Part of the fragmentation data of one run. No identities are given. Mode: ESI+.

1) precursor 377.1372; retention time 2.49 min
172.066, 142; 198.048, 52; 200.063, 55; 216.059, 81; 243.072, 1000; 244.075, 123; 359.126, 54; 377.137, 350

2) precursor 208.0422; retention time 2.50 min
106.038, 43; 107.022, 915; 108.025, 65; 120.019, 122; 121.003, 343; 134.036, 1000; 135.039, 82; 137.084, 75; 149.084, 107; 162.033, 470; 163.037, 49; 163.101, 74; 208.042, 222

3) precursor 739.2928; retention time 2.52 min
249.072, 332; 277.069, 416; 346.094, 398; 364.105, 679; 365.108, 149; 415.118, 164; 423.145, 163; 433.130, 505; 451.142, 414; 468.169, 200; 591.203, 417; 609.214, 891; 610.218, 285; 739.292, 1000

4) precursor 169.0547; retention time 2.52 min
115.028, 201; 116.031, 17; 129.031, 6; 140.025, 15; 141.033, 9; 142.042, 52; 143.045, 7; 167.039, 10; 169.055, 1000

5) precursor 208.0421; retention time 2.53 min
106.038, 47; 107.022, 870; 108.024, 65; 120.018, 113; 121.003, 326; 134.036, 1000; 135.039, 63; 137.084, 59; 149.084, 91; 154.051, 70; 162.033, 447; 163.037, 49; 163.101, 161; 208.042, 212

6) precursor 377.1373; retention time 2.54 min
172.066, 206; 198.047, 69; 200.063, 70; 216.059, 95; 243.072, 1000; 244.075, 141; 359.128, 46; 377.137, 283

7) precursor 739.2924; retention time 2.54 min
249.072, 283; 277.069, 367; 346.094, 354; 364.105, 652; 365.108, 141; 415.118, 157; 423.145, 155; 433.130, 470; 451.141, 393; 468.168, 191; 591.204, 390; 609.215, 812; 610.218, 263; 739.292, 1000

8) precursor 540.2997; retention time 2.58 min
70.033, 66; 72.049, 37; 169.112, 68; 181.077, 119; 199.089, 164; 209.074, 152; 215.122, 1000; 216.125, 107; 227.086, 105; 280.153, 69; 308.150, 39; 314.195, 44; 326.159, 57; 540.299, 40

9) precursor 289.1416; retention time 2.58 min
130.040, 190; 156.058, 396; 168.059, 169; 169.067, 383; 170.075, 172; 184.092, 676; 194.076, 147; 195.085, 358; 197.065, 236; 210.109, 147; 212.089, 461; 230.101, 1000; 231.104, 141; 272.115, 926

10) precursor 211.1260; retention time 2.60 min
70.033, 69; 114.065, 43; 138.104, 56; 140.026, 232; 154.051, 45; 167.039, 1000; 168.042, 49; 185.051, 396; 211.126, 100

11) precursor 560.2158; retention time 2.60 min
166.113, 115; 199.095, 71; 285.110, 139; 286.117, 61; 313.108, 204; 314.114, 107; 319.101, 127; 329.086, 105; 347.096, 218; 439.137, 186; 457.149, 60; 516.225, 1000; 517.228, 298; 518.225, 94

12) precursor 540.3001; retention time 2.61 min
70.033, 128; 84.051, 143; 86.067, 164; 116.044, 169; 129.078, 123; 169.112, 129; 183.129, 166; 199.090, 167; 209.075, 139; 213.106, 240; 215.121, 1000; 216.126, 140; 229.138, 170; 538.228, 145

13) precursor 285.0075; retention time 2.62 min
65.006, 37; 92.020, 684; 93.024, 32; 108.017, 1000; 109.021, 54; 110.033, 50; 129.992, 88; 155.989, 799; 156.992, 44

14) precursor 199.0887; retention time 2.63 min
69.012, 90; 69.039, 89; 83.030, 152; 85.009, 700; 97.011, 475; 98.015, 52; 99.027, 55; 111.028, 1000; 112.031, 69; 153.079, 733; 154.083, 57; 157.055, 48; 168.048, 51; 182.063, 65

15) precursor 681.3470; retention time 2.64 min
181.077, 95; 199.089, 342; 209.074, 234; 213.106, 95; 227.086, 405; 229.139, 1000; 230.142, 163; 306.133, 227; 324.145, 118; 407.185, 80; 453.193, 84; 455.245, 161; 552.300, 154; 681.344, 146

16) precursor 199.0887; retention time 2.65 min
69.012, 136; 83.030, 205; 85.010, 705; 91.024, 42; 97.011, 423; 99.030, 45; 111.029, 1000; 118.041, 55; 153.079, 657; 154.040, 42; 154.084, 62; 158.060, 77; 181.057, 43; 197.087, 82

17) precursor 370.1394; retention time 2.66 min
86.030, 314; 86.067, 234; 98.068, 248; 114.028, 551; 131.057, 618; 183.166, 328; 211.162, 178; 213.106, 303; 249.072, 1000; 250.076, 204; 259.058, 244; 277.069, 410; 346.094, 344; 364.105, 241

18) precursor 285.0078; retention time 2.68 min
92.020, 726; 93.023, 34; 108.017, 1000; 109.020, 53; 110.034, 53; 129.992, 106; 155.989, 841; 156.992, 60; 214.079, 31

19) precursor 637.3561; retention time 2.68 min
169.112, 353; 197.110, 146; 199.089, 231; 215.122, 1000; 216.125, 128; 227.086, 872; 228.089, 101; 324.145, 389; 325.147, 72; 395.222, 189; 411.253, 170; 423.218, 535; 424.221, 129; 637.356, 249

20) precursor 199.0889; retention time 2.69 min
69.014, 55; 69.037, 92; 83.031, 71; 85.010, 1000; 86.013, 57; 91.026, 49; 97.011, 370; 109.026, 50; 111.028, 768; 145.055, 59; 153.079, 708; 154.084, 76; 157.054, 166; 158.061, 136

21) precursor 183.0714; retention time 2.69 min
91.024, 17; 108.053, 17; 115.027, 215; 116.029, 31; 121.050, 41; 122.058, 15; 140.025, 21; 142.042, 52; 156.059, 19; 166.980, 15; 167.040, 24; 168.048, 88; 181.060, 23; 183.072, 1000

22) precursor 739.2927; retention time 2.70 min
249.072, 361; 277.069, 452; 346.094, 452; 364.106, 726; 365.109, 150; 415.119, 184; 423.146, 175; 433.130, 542; 451.142, 446; 468.168, 207; 591.205, 411; 609.215, 869; 610.218, 288; 739.293, 1000

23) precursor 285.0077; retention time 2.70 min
65.006, 38; 92.020, 740; 93.025, 40; 108.017, 1000; 109.020, 66; 110.034, 52; 129.992, 105; 155.989, 910; 156.991, 53; 223.070, 74; 267.098, 59

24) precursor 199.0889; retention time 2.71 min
69.013, 102; 83.031, 89; 84.049, 92; 85.010, 535; 91.025, 85; 97.011, 450; 105.041, 50; 109.026, 60; 111.028, 1000; 112.032, 53; 153.080, 432; 157.054, 121; 158.060, 83; 179.087, 45

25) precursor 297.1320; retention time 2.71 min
84.051, 120; 130.061, 73; 132.056, 59; 134.072, 1000; 135.076, 80; 137.083, 197; 146.074, 144; 162.069, 70; 192.083, 362; 197.110, 175; 208.078, 104; 250.177, 56; 251.126, 71; 281.080, 63

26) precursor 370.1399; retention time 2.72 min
86.030, 316; 86.067, 172; 114.028, 582; 116.044, 120; 121.002, 156; 131.057, 657; 162.033, 216; 213.106, 359; 249.072, 1000; 250.076, 157; 259.057, 272; 277.068, 396; 346.094, 353; 364.105, 296

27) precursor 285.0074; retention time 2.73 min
65.006, 37; 92.020, 727; 93.023, 42; 108.017, 1000; 109.021, 54; 110.033, 55; 129.992, 116; 155.989, 860; 156.992, 54

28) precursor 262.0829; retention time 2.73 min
84.050, 15; 103.027, 19; 120.055, 19; 136.026, 24; 214.069, 19; 216.051, 20; 217.059, 451; 218.064, 78; 219.074, 167; 220.079, 25; 235.071, 77; 244.071, 32; 249.078, 16; 262.084, 1000

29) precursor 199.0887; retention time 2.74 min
69.012, 89; 83.030, 114; 85.010, 261; 91.026, 38; 97.011, 281; 105.042, 31; 111.028, 1000; 112.032, 41; 153.080, 237; 154.044, 72; 168.047, 38

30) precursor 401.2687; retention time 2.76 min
70.033, 106; 72.049, 335; 84.051, 99; 86.067, 150; 126.066, 109; 127.061, 239; 128.082, 165; 132.077, 84; 143.094, 1000; 155.059, 185; 171.092, 543; 173.108, 101; 231.154, 225; 244.102, 111

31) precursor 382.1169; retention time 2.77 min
121.003, 230; 134.036, 168; 162.033, 460; 163.037, 51; 178.030, 172; 187.125, 64; 205.115, 60; 208.041, 52; 219.060, 57; 231.060, 61; 249.072, 1000; 250.076, 122; 277.069, 94; 382.117, 91

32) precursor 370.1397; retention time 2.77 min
86.030, 217; 112.049, 439; 114.028, 429; 121.003, 121; 131.057, 613; 162.034, 178; 213.106, 193; 225.144, 123; 249.072, 1000; 250.075, 106; 259.057, 225; 277.070, 410; 346.094, 350; 364.105, 237

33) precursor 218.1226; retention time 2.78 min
108.028, 42; 123.041, 35; 133.026, 180; 150.055, 1000; 151.057, 60; 162.056, 288

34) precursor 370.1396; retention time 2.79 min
86.030, 268; 112.049, 611; 114.028, 515; 131.057, 539; 162.033, 186; 179.098, 116; 213.106, 161; 225.143, 184; 249.072, 1000; 250.076, 137; 259.057, 205; 277.068, 347; 346.093, 329; 364.104, 237

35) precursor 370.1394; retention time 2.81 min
86.030, 312; 114.028, 458; 121.003, 109; 131.057, 559; 132.057, 131; 162.033, 179; 194.098, 115; 213.106, 195; 231.061, 127; 249.072, 1000; 259.057, 244; 277.069, 375; 346.094, 328; 364.106, 264

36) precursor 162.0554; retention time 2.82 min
91.027, 92; 106.013, 320; 115.028, 138; 117.043, 139; 118.040, 78; 120.029, 137; 120.056, 155; 128.025, 160; 130.039, 80; 133.026, 1000; 135.041, 132; 146.038, 159; 148.049, 74; 162.057, 425

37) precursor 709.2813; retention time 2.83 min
226.102, 653; 249.072, 341; 277.069, 385; 346.094, 512; 364.106, 654; 365.109, 125; 415.119, 196; 423.145, 279; 433.130, 711; 434.133, 158; 451.141, 1000; 452.144, 241; 579.203, 297; 709.281, 199

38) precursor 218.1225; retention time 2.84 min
108.029, 58; 123.041, 41; 133.027, 237; 150.055, 1000; 151.056, 68; 162.056, 271

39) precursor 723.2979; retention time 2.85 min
115.061, 214; 213.105, 305; 229.139, 254; 249.072, 503; 277.070, 504; 346.094, 480; 364.106, 863; 433.132, 516; 451.141, 417; 468.165, 243; 541.295, 512; 591.204, 415; 609.212, 623; 723.297, 1000

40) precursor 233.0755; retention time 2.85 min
121.050, 175; 122.058, 268; 123.065, 51; 130.041, 74; 135.067, 107; 139.063, 66; 144.057, 204; 146.038, 73; 149.083, 56; 158.039, 64; 159.070, 58; 177.118, 1000; 187.066, 338; 194.146, 64

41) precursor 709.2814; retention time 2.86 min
226.102, 650; 249.072, 333; 277.069, 368; 346.094, 482; 364.106, 676; 365.109, 127; 415.119, 186; 423.145, 273; 433.130, 684; 434.133, 166; 451.141, 1000; 452.145, 239; 579.204, 303; 709.280, 218

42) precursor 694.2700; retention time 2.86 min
226.102, 637; 249.072, 294; 277.069, 321; 346.094, 528; 347.097, 120; 364.105, 597; 405.135, 118; 415.119, 205; 423.145, 321; 433.130, 749; 434.133, 186; 451.141, 1000; 452.144, 225; 676.258, 132

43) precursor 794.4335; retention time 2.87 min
213.106, 39; 215.121, 40; 227.087, 44; 229.139, 187; 243.119, 49; 296.148, 36; 324.145, 319; 325.147, 57; 455.245, 43; 552.301, 1000; 553.304, 301; 554.307, 67; 566.278, 44; 794.428, 97

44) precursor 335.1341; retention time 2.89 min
84.051, 489; 86.066, 188; 101.014, 219; 120.055, 376; 127.032, 188; 130.062, 198; 132.056, 196; 143.094, 290; 147.089, 88; 161.023, 658; 171.009, 169; 189.021, 1000; 272.099, 149; 335.135, 175

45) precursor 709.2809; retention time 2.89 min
226.102, 680; 249.073, 305; 277.069, 358; 346.094, 479; 364.106, 612; 365.108, 136; 415.117, 166; 423.146, 274; 433.129, 650; 434.133, 186; 451.141, 1000; 452.145, 240; 579.203, 284; 709.282, 230

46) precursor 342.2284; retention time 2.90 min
84.051, 839; 86.066, 376; 98.068, 545; 120.054, 202; 128.045, 262; 128.082, 1000; 130.040, 493; 138.031, 334; 155.133, 300; 169.149, 652; 181.077, 372; 197.145, 398; 199.068, 243; 323.149, 209

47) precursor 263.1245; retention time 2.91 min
157.054, 133; 160.078, 130; 171.071, 263; 172.079, 322; 173.087, 1000; 174.090, 133; 185.088, 827; 186.091, 112; 197.088, 273; 199.105, 667; 200.108, 93; 227.101, 625; 245.114, 294; 263.125, 236

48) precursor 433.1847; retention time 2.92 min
70.033, 162; 104.025, 124; 184.092, 70; 188.051, 243; 196.093, 70; 198.108, 121; 205.080, 117; 210.109, 100; 212.090, 229; 236.090, 65; 254.103, 1000; 255.104, 176; 302.138, 625; 303.140, 121

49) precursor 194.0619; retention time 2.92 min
103.027, 46; 106.001, 80; 106.038, 82; 120.055, 88; 130.040, 690; 131.038, 125; 132.043, 152; 145.053, 433; 146.060, 228; 148.053, 305; 163.010, 100; 177.028, 306; 178.035, 1000; 179.038, 90

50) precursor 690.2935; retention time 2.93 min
129.041, 44; 147.054, 46; 188.051, 36; 205.079, 77; 240.082, 120; 258.094, 248; 302.138, 1000; 303.141, 189; 346.094, 34; 364.103, 37; 389.140, 45; 433.130, 40; 433.185, 123; 451.141, 51

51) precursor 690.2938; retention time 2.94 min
70.033, 50; 104.025, 43; 129.041, 71; 147.053, 55; 188.051, 48; 205.079, 102; 240.082, 148; 241.071, 39; 258.094, 280; 259.096, 39; 302.138, 1000; 303.141, 216; 389.140, 49; 433.185, 117

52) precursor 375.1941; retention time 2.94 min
70.033, 259; 86.067, 271; 120.055, 204; 128.082, 118; 132.056, 91; 143.095, 248; 146.037, 313; 159.070, 208; 170.039, 138; 188.051, 1000; 189.054, 103; 229.139, 226; 263.125, 535; 264.130, 92

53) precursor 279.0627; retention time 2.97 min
205.058, 178; 206.066, 692; 207.072, 182; 208.076, 21; 233.055, 79; 235.070, 96; 261.052, 21; 279.063, 1000

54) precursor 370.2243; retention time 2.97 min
86.066, 268; 114.065, 854; 116.044, 209; 120.055, 862; 121.057, 123; 128.082, 1000; 170.039, 299; 177.082, 317; 185.089, 261; 195.073, 248; 197.089, 145; 199.162, 172; 212.101, 237; 227.159, 531

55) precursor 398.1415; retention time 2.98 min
182.030, 1000; 183.032, 81; 184.026, 39; 231.054, 52; 248.081, 214; 249.084, 33; 266.093, 878; 267.096, 115; 268.092, 39; 398.141, 63

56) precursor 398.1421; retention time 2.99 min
128.082, 34; 182.030, 1000; 183.032, 79; 184.025, 34; 205.115, 44; 231.055, 60; 248.082, 206; 257.171, 34; 266.093, 735; 267.096, 102; 268.091, 43; 398.143, 46

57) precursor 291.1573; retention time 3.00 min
86.067, 604; 120.055, 161; 130.040, 111; 132.056, 1000; 133.058, 72; 136.038, 144; 138.068, 59; 146.038, 59; 150.069, 76; 178.065, 100; 179.062, 67; 186.072, 71; 189.082, 62; 200.087, 91

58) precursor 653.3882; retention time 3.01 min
169.112, 1000; 197.110, 738; 198.113, 121; 199.090, 160; 209.075, 146; 227.087, 188; 231.155, 126; 243.072, 149; 328.213, 1000; 329.216, 173; 331.073, 127; 476.282, 166; 504.276, 127; 653.385, 141

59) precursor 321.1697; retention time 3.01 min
120.056, 234; 128.082, 644; 136.087, 691; 144.057, 262; 162.036, 220; 162.069, 252; 188.061, 292; 208.078, 216; 212.083, 272; 227.065, 220; 227.101, 271; 241.081, 317; 255.098, 1000; 256.083, 598

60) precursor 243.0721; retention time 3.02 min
103.027, 76; 118.039, 49; 130.040, 116; 145.053, 197; 157.042, 45; 170.050, 307; 172.066, 1000; 173.069, 88; 198.047, 938; 199.051, 93; 200.063, 93; 216.060, 439; 217.063, 45; 243.072, 446

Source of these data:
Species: Amycolatopsis sp. AA4
Acquired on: impact HD
Run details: time: 4 days; strain: AA4; medium: ISP2 agar; genome: CP024894; method: C18 reversed phase, positive ESI, Q-TOF (impact HD); extract: 50% methanol in water
Study: Amycolatopsis sp AA4 - small dataset
MassIVE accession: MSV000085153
